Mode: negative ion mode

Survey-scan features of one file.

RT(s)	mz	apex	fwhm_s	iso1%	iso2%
43	500.924	3.3e2	3	-	-
43	174.960	2.7e2	5	-	-
43	502.923	2.6e2	3	-	-
43	501.924	2.3e2	3	-	-
43	745.864	8.7e1	2	-	-
43	744.868	8.3e1	3	-	-
43	730.882	6.8e1	3	-	-
43	272.962	7.1e2	5	-	-
43	288.940	5.2e2	4	21	18
43	402.921	3.7e2	4	32	-
43	516.901	3.4e2	2	53	64
43	274.963	2.7e2	5	-	-
43	273.966	2.5e2	4	-	-
43	386.945	2.2e2	3	-	-
43	630.881	1.9e2	3	61	-
43	532.878	1.6e2	3	-	-
43	388.944	1.2e2	3	-	-
43	616.904	1.2e2	3	-	-
43	387.944	1.1e2	3	-	-
43	646.855	1.1e2	3	-	-
43	614.907	1.0e2	3	-	-
43	747.857	9.4e1	3	-	-
43	760.842	8.5e1	3	-	-
43	648.854	6.9e1	3	-	-
44	114.990	3.4e2	5	-	-
44	304.919	1.0e2	4	-	-
46	242.944	8.1e2	2	-	-
46	158.980	7.5e2	6	20	18
46	326.906	6.9e2	2	-	-
46	410.867	5.9e2	2	-	-
46	412.868	2.4e2	2	-	-
46	244.945	2.4e2	2	-	-
46	746.713	1.9e2	2	-	-
46	145.936	9.2e1	2	-	-
47	296.885	1.7e3	3	-	-
47	380.847	1.5e3	3	-	-
47	548.770	1.4e3	3	-	-
47	464.808	1.2e3	3	-	-
47	632.731	1.1e3	3	-	-
47	716.693	1.1e3	2	-	-
47	800.655	1.1e3	3	-	-
47	884.618	7.2e2	3	18	77
47	550.768	6.7e2	3	-	-
47	634.731	6.6e2	3	-	-
47	718.692	6.1e2	3	-	-
47	968.581	5.6e2	3	-	-
47	970.584	5.3e2	2	-	-
47	466.808	5.2e2	3	-	-
47	1222.473	4.9e2	2	-	-
47	382.849	4.9e2	3	-	-
47	1052.541	4.8e2	3	34	-
47	1138.504	4.7e2	2	-	-
47	1306.434	4.6e2	2	-	-
47	298.886	4.4e2	3	-	-
47	1136.508	4.3e2	2	-	-
47	1390.394	3.7e2	2	-	-
47	1474.349	3.1e2	3	-	-
47	1304.427	3.1e2	3	-	-
47	1388.395	2.3e2	2	-	-
47	804.651	2.3e2	3	-	-
47	1560.316	2.2e2	2	-	-
47	1137.495	2.1e2	2	-	-
47	1221.462	2.0e2	2	-	-
47	720.693	1.8e2	3	-	-
47	1348.408	1.6e2	2	-	-
47	112.989	1.5e2	3	-	-
47	552.768	1.4e2	2	-	-
47	1640.287	1.3e2	2	-	-
47	280.917	1.2e2	2	-	-
47	381.856	1.1e2	3	-	-
47	532.794	9.5e1	2	-	-
47	212.925	6.1e2	3	-	-
47	297.893	9.6e1	3	-	-
48	806.612	1.2e3	2	-	-
48	722.652	7.8e2	2	-	-
48	974.545	5.7e2	2	-	-
48	130.962	3.2e2	3	-	-
48	1226.433	2.8e2	3	-	-
48	1064.477	2.5e2	2	-	-
48	874.599	8.4e1	4	-	-
48	128.960	3.0e3	4	-	-
48	470.771	7.3e2	2	-	-
48	812.581	5.2e2	2	-	-
48	218.883	4.7e2	3	-	-
48	1328.354	8.3e1	3	-	-
49	257.072	2.1e2	3	-	-
49	678.652	2.1e2	4	-	-
49	173.107	5.1e2	3	-	-
49	131.086	1.4e2	4	-	-
50	145.063	1.3e3	2	-	-
50	131.049	9.2e2	2	-	-
50	104.037	6.0e2	2	-	-
50	127.053	2.2e2	2	-	-
51	333.063	2.6e2	6	-	-
51	195.054	1.8e2	3	-	-
51	162.941	2.1e3	2	-	-
51	197.923	3.0e2	3	-	-
51	538.735	2.0e2	2	-	-
51	434.809	2.0e2	2	-	-
51	469.790	1.8e2	2	-	-
